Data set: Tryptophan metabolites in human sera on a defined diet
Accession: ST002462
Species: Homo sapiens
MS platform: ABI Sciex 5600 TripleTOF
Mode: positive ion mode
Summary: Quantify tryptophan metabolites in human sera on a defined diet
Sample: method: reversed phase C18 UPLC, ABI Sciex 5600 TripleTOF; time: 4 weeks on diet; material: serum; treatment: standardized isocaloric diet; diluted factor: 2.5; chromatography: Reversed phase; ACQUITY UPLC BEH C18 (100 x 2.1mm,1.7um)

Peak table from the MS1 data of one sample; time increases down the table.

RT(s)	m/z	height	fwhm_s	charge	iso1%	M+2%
336	124.123	2.0e3	7	-	-	-
336	107.094	1.7e3	7	-	-	-
347	196.151	1.1e3	11	-	-	-
357	276.157	4.6e3	7	-	-	-
364	172.149	3.7e4	9	1	11	-
364	194.134	3.5e4	9	1	11	1
364	155.121	3.0e4	9	1	11	-
364	109.110	1.6e4	9	1	9	-
364	212.147	3.6e3	9	1	14	-
364	67.058	1.7e3	9	-	-	-
364	137.108	1.6e3	9	1	11	-
364	271.079	1.5e3	14	-	-	-
364	119.095	1.2e3	9	-	-	-
368	199.164	2.6e4	7	-	-	-
370	201.132	1.9e3	9	-	-	-
375	286.233	5.3e3	7	1	24	-
380	241.130	3.5e3	12	-	-	-
380	201.133	3.5e3	9	1	17	-
384	299.172	2.2e3	9	-	-	-
387	197.137	2.4e3	9	-	-	-
393	241.130	1.5e4	7	1	11	-
393	201.132	4.8e3	9	-	-	-
396	303.207	5.8e3	7	-	-	-
403	239.115	4.5e3	9	1	21	-
405	299.177	2.3e3	7	-	-	-
405	259.181	1.7e3	7	-	-	-
405	153.037	1.3e3	11	-	-	-
405	175.051	1.1e3	9	-	-	-
407	223.117	1.1e3	9	-	-	-
410	301.151	2.2e3	7	-	-	-
412	184.151	3.0e4	12	-	-	-
412	224.149	1.4e4	9	-	-	-
412	139.124	1.9e3	9	-	-	-
412	121.111	1.6e3	9	-	-	-
426	210.168	3.6e3	7	-	-	-
428	158.976	2.5e3	51	1	11	-
428	96.968	2.2e3	53	-	-	-
428	130.978	1.7e3	51	-	-	-
428	391.277	1.5e3	14	1	20	-
428	112.965	1.4e3	55	-	-	-
430	301.151	2.7e3	14	-	-	-
433	180.113	4.6e3	7	-	-	-
439	185.133	1.3e3	14	1	9	-
444	195.119	2.4e3	7	-	-	-
444	109.110	1.2e3	7	-	-	-
446	215.150	1.1e4	11	-	-	-
446	171.118	7.9e3	7	-	-	-
446	211.116	7.4e3	7	1	16	-
446	125.107	5.8e3	7	-	-	-
446	273.199	4.5e3	11	-	-	-
446	216.153	2.9e3	11	1	17	-
446	169.102	2.6e3	14	1	12	-
446	97.109	2.4e3	7	-	-	-
446	157.101	1.4e3	11	-	-	-
446	311.182	1.2e3	14	-	-	-
449	255.148	1.1e4	9	1	23	-
449	129.065	1.1e3	18	-	-	-
451	233.163	2.3e3	9	-	-	-
451	197.137	1.3e3	11	1	13	-
451	286.083	1.1e3	9	-	-	-
453	310.235	4.9e3	14	-	-	-
456	208.152	6.8e3	11	1	12	-
458	273.200	1.3e4	7	-	-	-
458	313.197	1.3e4	7	-	-	-
458	186.167	1.2e4	9	1	12	-
458	169.138	6.1e3	9	1	14	-
460	255.186	7.0e3	9	1	17	-
460	169.103	1.2e3	14	-	-	-
462	152.030	8.6e3	7	1	11	-
462	195.119	1.7e3	14	-	-	-
467	68.016	1.2e3	80	-	-	-
469	259.182	1.8e3	12	-	-	-
472	341.282	3.4e3	9	1	31	-
474	139.124	2.7e3	12	-	-	-
481	333.183	4.0e3	7	-	-	-
481	367.182	3.2e3	7	-	-	-
483	195.119	1.3e3	9	1	17	-
488	198.169	2.7e4	7	-	-	-
488	238.167	1.2e4	7	-	-	-
488	302.266	1.1e3	11	-	-	-
490	216.182	4.5e3	7	-	-	-
490	180.156	4.4e3	7	-	-	-
504	224.185	7.3e3	9	-	-	-
504	184.188	3.7e3	14	-	-	-
504	278.203	1.7e3	14	-	-	-
508	333.182	5.0e3	9	-	-	-
508	325.286	4.8e3	14	1	23	-
508	365.281	3.1e3	9	-	-	-
511	313.247	1.3e3	9	-	-	-
513	299.172	3.6e3	14	-	-	-
513	331.244	2.7e3	18	-	-	-
513	341.130	1.4e3	21	-	-	-
515	287.216	2.8e3	12	1	25	-
515	327.214	1.9e3	12	-	-	-
515	332.245	1.2e3	12	-	-	-
518	130.077	2.6e3	14	-	-	-
520	229.167	1.7e5	9	1	19	3
520	269.164	1.1e5	9	1	17	-
520	247.180	1.4e4	9	1	14	-
520	171.118	9.0e3	9	1	11	-
520	125.107	3.5e3	9	-	-	-
520	355.299	2.8e3	11	-	-	-
520	285.137	2.7e3	16	-	-	-
520	211.154	2.0e3	9	1	15	-
520	228.447	1.7e3	16	-	-	-
520	301.104	1.4e3	9	-	-	-
522	234.171	6.1e3	9	-	-	-
522	212.186	4.4e3	9	-	-	-
522	195.157	1.9e3	14	-	-	-
524	249.183	1.1e4	9	-	-	-
524	200.184	3.4e3	9	-	-	-
527	185.135	1.2e3	7	-	-	-
529	229.167	1.1e5	7	1	18	-
529	269.164	9.3e4	7	1	15	-
529	171.118	8.5e3	7	-	-	-
529	300.099	7.8e3	7	-	-	-
529	247.180	6.8e3	7	-	-	-
529	125.107	4.1e3	7	1	9	-
529	97.109	1.2e3	7	-	-	-
531	292.220	3.1e3	14	-	-	-
534	270.235	1.1e3	9	-	-	-
538	333.252	2.4e3	16	-	-	-
538	311.268	2.2e3	14	-	-	-
543	200.184	3.0e4	9	1	13	1
543	222.169	2.7e4	9	1	14	-
543	183.156	1.2e4	9	1	13	1
543	165.143	3.4e3	9	1	12	-
543	240.182	2.2e3	9	1	16	-
543	147.130	2.0e3	11	1	15	-
552	301.234	2.1e3	12	-	-	-
552	283.220	1.6e3	21	-	-	-
552	341.232	1.6e3	18	-	-	-
557	314.268	2.4e3	18	-	-	-
559	231.203	2.3e3	7	-	-	-
561	212.186	3.7e4	7	1	23	-
561	252.184	1.7e4	7	-	-	-
561	194.173	5.5e3	7	-	-	-
561	295.185	2.7e3	7	-	-	-
561	166.175	2.3e3	7	-	-	-
564	223.117	4.8e3	7	1	25	-
564	201.132	2.0e3	7	-	-	-
573	369.316	3.3e3	14	-	-	-
573	292.220	2.8e3	14	1	25	-
573	345.259	1.8e3	7	-	-	-
573	112.965	1.3e3	44	-	-	-
573	236.187	1.2e3	7	-	-	-
573	130.978	1.1e3	39	-	-	-
575	301.234	2.8e3	18	-	-	-
575	232.161	1.1e3	9	-	-	-
580	283.182	3.5e4	9	1	24	-
580	225.172	1.8e3	11	-	-	-
580	305.168	1.2e3	14	-	-	-
584	327.214	3.0e4	9	1	13	-
584	287.217	2.3e4	9	1	17	-
584	347.270	7.5e3	7	1	29	8
584	325.285	5.7e3	7	-	-	-
584	328.285	4.4e3	9	-	-	-
584	229.167	2.5e3	9	1	13	-
584	350.293	2.3e3	9	-	-	-
593	243.185	9.3e3	9	1	20	-
593	283.182	6.1e3	9	1	21	-
596	214.202	6.3e3	9	-	-	-
596	96.969	2.2e3	21	-	-	-
596	158.976	1.7e3	64	-	-	-
596	98.969	1.2e3	9	-	-	-
596	197.173	1.1e3	11	-	-	-
598	225.133	7.0e3	11	-	-	-
598	185.135	3.8e3	9	1	11	-
598	285.249	2.5e3	9	-	-	-
598	125.107	2.1e3	9	-	-	-
603	199.154	3.4e3	7	-	-	-
603	153.141	1.4e3	16	-	-	-
612	383.335	6.4e3	9	-	-	-
612	423.333	2.3e3	9	-	-	-
612	172.150	2.0e3	14	-	-	-
612	155.121	1.5e3	14	-	-	-
612	393.318	1.3e3	23	1	33	-
619	327.215	4.7e3	11	-	-	-
619	255.188	1.7e3	16	1	13	-
619	96.968	1.5e3	39	-	-	-
619	158.976	1.4e3	39	-	-	-
619	130.978	1.1e3	16	-	-	-
621	315.169	1.7e3	14	-	-	-
621	295.185	1.2e3	21	-	-	-
623	237.134	3.4e3	14	-	-	-
623	330.299	1.7e3	14	-	-	-
623	215.150	1.1e3	11	-	-	-
626	214.202	4.0e4	11	1	19	2
626	236.187	3.0e4	14	1	19	2
626	277.071	1.9e4	7	-	-	-
626	197.173	1.4e4	9	1	13	-
626	179.161	6.3e3	9	1	12	-
626	161.148	3.6e3	9	1	14	-
626	254.200	3.1e3	11	-	-	-
626	383.335	3.1e3	14	-	-	-
626	95.093	1.2e3	9	1	8	-
630	226.204	3.6e4	9	1	17	-
630	266.202	1.7e4	9	-	-	-
630	244.217	1.1e4	9	-	-	-
630	359.277	2.1e3	9	-	-	-
630	208.191	1.7e3	9	-	-	-
630	252.184	1.6e3	16	-	-	-
635	339.303	5.4e3	9	-	-	-
635	355.250	4.5e3	9	-	-	-
644	369.232	5.8e3	12	-	-	-
644	387.246	3.9e3	14	-	-	-
644	351.228	3.8e3	9	-	-	-
644	342.302	3.0e3	11	-	-	-
644	274.304	1.7e3	9	-	-	-
644	428.246	1.7e3	7	-	-	-
644	306.238	1.1e3	14	-	-	-
649	297.199	1.5e5	7	-	-	-
649	257.201	1.4e5	9	-	-	-
649	275.214	1.2e5	9	1	26	2
649	258.206	6.8e4	9	-	-	-
649	298.204	5.5e4	9	-	-	-
649	171.118	2.8e4	9	-	-	-
649	125.107	8.2e3	14	-	-	-
649	239.189	7.7e3	9	-	-	-
649	328.133	5.4e3	12	-	-	-
649	320.279	3.5e3	9	-	-	-
649	313.174	3.3e3	12	-	-	-
649	97.109	2.1e3	11	-	-	-
649	221.176	1.9e3	9	-	-	-
649	319.185	1.9e3	7	-	-	-
651	353.234	1.5e3	16	-	-	-
656	181.104	2.1e4	7	-	-	-
656	223.120	1.8e4	7	-	-	-
656	263.117	8.7e3	7	-	-	-
660	246.178	6.2e3	11	1	17	-
660	407.335	5.7e3	14	1	24	-
660	367.338	3.2e3	11	1	28	-
660	341.232	2.7e3	11	-	-	-
660	397.352	2.5e3	16	1	28	-
660	236.188	1.3e3	37	1	17	-
660	301.234	1.2e3	9	-	-	-
660	437.351	1.2e3	16	-	-	-
660	386.335	1.1e3	18	-	-	-
665	257.202	2.2e4	9	1	16	-
665	297.200	1.9e4	9	1	15	-
665	255.234	1.2e4	9	-	-	-
665	324.215	6.1e3	18	1	19	-
665	401.263	3.6e3	16	-	-	-
665	441.261	3.5e3	21	-	-	-
665	383.251	3.4e3	11	-	-	-
665	373.317	2.1e3	18	-	-	-
665	355.303	1.7e3	11	-	-	-
665	328.134	1.7e3	11	-	-	-
665	315.216	1.5e3	9	-	-	-
665	228.220	1.4e3	9	-	-	-
665	354.230	1.3e3	9	-	-	-
665	275.215	1.2e3	11	-	-	-
665	172.150	1.2e3	9	-	-	-
669	283.183	6.2e3	16	-	-	-
669	243.185	2.4e3	16	-	-	-
669	336.289	1.7e3	14	1	33	-
669	262.206	1.5e3	9	-	-	-
672	240.221	1.1e3	9	-	-	-
674	96.968	1.4e3	32	-	-	-
674	158.976	1.3e3	32	-	-	-
679	381.280	6.3e3	11	-	-	-
681	278.203	3.3e3	11	-	-	-
681	397.229	1.1e3	9	-	-	-
683	407.335	2.5e3	14	-	-	-
683	367.338	2.2e3	11	1	32	-
683	310.272	1.4e3	9	-	-	-
685	375.304	1.2e4	9	1	25	-
685	353.320	8.5e3	9	-	-	-
688	311.181	1.2e3	9	-	-	-
688	296.291	1.1e3	21	-	-	-
692	441.261	5.1e3	11	1	22	-
692	485.293	1.9e3	9	-	-	-
692	445.296	1.1e3	23	-	-	-
695	240.221	6.1e3	11	-	-	-
695	356.320	3.4e3	14	1	30	-
695	369.266	1.7e3	11	-	-	-
697	375.304	3.4e4	9	1	25	-
697	353.320	1.6e4	9	-	-	-
697	158.169	2.5e3	7	-	-	-
697	429.298	1.2e3	11	-	-	-
699	310.273	1.4e3	11	-	-	-
702	228.220	1.9e4	11	1	19	2
702	250.205	1.8e4	11	1	18	-
702	211.191	3.8e3	9	1	21	-
702	193.178	2.5e3	11	1	17	-
702	268.218	2.1e3	9	-	-	-
702	175.165	1.7e3	11	1	19	-
704	229.168	3.1e3	9	-	-	-
706	355.249	3.5e4	12	1	20	-
706	315.252	1.7e4	12	1	19	-
706	378.328	1.3e3	9	-	-	-
706	257.202	1.1e3	14	-	-	-
708	292.221	3.2e3	11	-	-	-
708	421.352	2.1e3	11	1	33	-
708	194.135	1.7e3	14	-	-	-
708	296.291	1.7e3	7	-	-	-
708	381.356	1.3e3	16	-	-	-
711	145.135	4.8e3	9	-	-	-
711	257.098	1.9e3	9	-	-	-
711	499.309	1.1e3	18	-	-	-
715	311.217	2.4e4	7	1	17	-
715	271.219	1.5e4	9	1	17	-
715	383.247	2.0e3	25	-	-	-
715	373.313	1.9e3	9	-	-	-
718	251.153	2.0e3	7	-	-	-
718	423.247	1.5e3	11	-	-	-
718	264.222	1.2e3	11	-	-	-
720	336.289	3.1e3	11	-	-	-
720	299.172	2.5e3	9	1	30	11
720	350.270	1.6e3	14	1	18	-
720	262.206	1.4e3	9	-	-	-
720	255.186	1.2e3	9	-	-	-
722	455.278	6.3e3	16	1	29	-
722	415.281	2.8e3	11	1	34	-
722	352.285	1.5e3	44	1	32	-
722	313.285	1.3e3	7	-	-	-
725	338.232	3.1e3	12	1	27	-
725	373.314	1.3e3	14	-	-	-
727	367.338	5.6e3	9	-	-	-
727	311.218	3.1e3	11	-	-	-
729	389.322	1.2e4	7	1	35	-
729	334.273	3.2e3	30	-	-	-
729	257.203	2.6e3	14	1	15	-
729	309.166	2.0e3	16	-	-	-
729	441.299	1.2e3	18	1	33	-
729	294.275	1.2e3	28	-	-	-
729	312.288	1.1e3	25	-	-	-
734	483.312	1.2e4	18	-	-	-
734	149.037	1.9e3	11	-	-	-
734	68.016	1.2e3	21	-	-	-
734	323.219	1.2e3	14	-	-	-
741	254.239	2.1e4	7	-	-	-
741	294.236	1.5e4	11	-	-	-
741	435.369	2.3e3	11	-	-	-
741	395.371	1.7e3	11	-	-	-
741	397.265	1.6e3	16	1	34	-
745	229.167	1.2e4	12	-	-	-
745	425.263	4.0e3	7	-	-	-
745	292.220	2.0e3	14	-	-	-
745	251.152	1.9e3	12	-	-	-
745	356.303	1.8e3	14	-	-	-
745	385.266	1.6e3	7	-	-	-
745	477.348	1.1e3	14	1	46	-
745	350.293	1.1e3	28	-	-	-
745	255.238	1.1e3	23	-	-	-
748	369.267	8.7e3	9	1	21	-
748	329.270	4.0e3	9	-	-	-
750	357.319	3.7e3	11	-	-	-
750	358.324	1.5e3	14	-	-	-
750	225.208	1.2e3	9	-	-	-
750	375.333	1.1e3	14	-	-	-
752	242.237	9.8e3	9	1	17	-
752	264.222	7.7e3	9	-	-	-
752	429.298	6.9e3	9	1	24	6
752	409.314	6.5e3	9	1	23	-
752	469.295	6.3e3	18	1	27	7
752	387.329	4.7e3	9	1	22	-
752	273.251	1.1e3	9	-	-	-
754	325.234	2.9e4	7	1	28	-
754	285.237	2.1e4	7	1	29	-
754	432.360	7.1e3	18	-	-	-
754	450.374	5.6e3	21	-	-	-
754	473.330	5.6e3	11	-	-	-
754	338.304	3.5e3	21	1	30	-
754	472.357	2.3e3	11	-	-	-
754	382.358	2.1e3	21	-	-	-
754	478.252	1.7e3	11	-	-	-
754	281.203	1.1e3	11	-	-	-
754	347.220	1.1e3	11	-	-	-
757	294.274	1.9e3	9	1	26	-
757	276.224	1.7e3	14	-	-	-
757	368.282	1.5e3	14	-	-	-
759	287.178	2.2e3	9	-	-	-
759	381.268	1.3e3	9	-	-	-
761	339.216	1.6e4	14	-	-	-
761	403.339	1.4e4	14	1	27	4
761	381.354	7.6e3	21	-	-	-
761	449.386	1.9e3	7	-	-	-
761	409.389	1.7e3	7	-	-	-
761	351.026	1.6e3	9	-	-	-
761	399.374	1.4e3	9	-	-	-
764	251.154	8.4e3	7	-	-	-
764	209.138	6.0e3	7	-	-	-
764	336.288	4.1e3	16	1	28	-
764	314.303	2.1e3	16	-	-	-
766	439.280	1.1e4	7	-	-	-
766	483.312	9.3e3	9	1	24	-
766	443.314	8.2e3	9	1	25	-
766	229.167	5.5e3	9	-	-	-
766	311.217	5.0e3	9	-	-	-
766	342.317	4.8e3	53	-	-	-
766	417.296	3.9e3	7	1	24	-
766	379.287	3.0e3	9	1	17	-
766	411.282	2.2e3	11	-	-	-
766	316.319	2.2e3	21	1	23	-
766	371.284	2.0e3	14	-	-	-
766	298.306	1.7e3	9	-	-	-
766	461.328	1.4e3	16	-	-	-
766	265.169	1.3e3	12	-	-	-
766	422.369	1.1e3	12	-	-	-
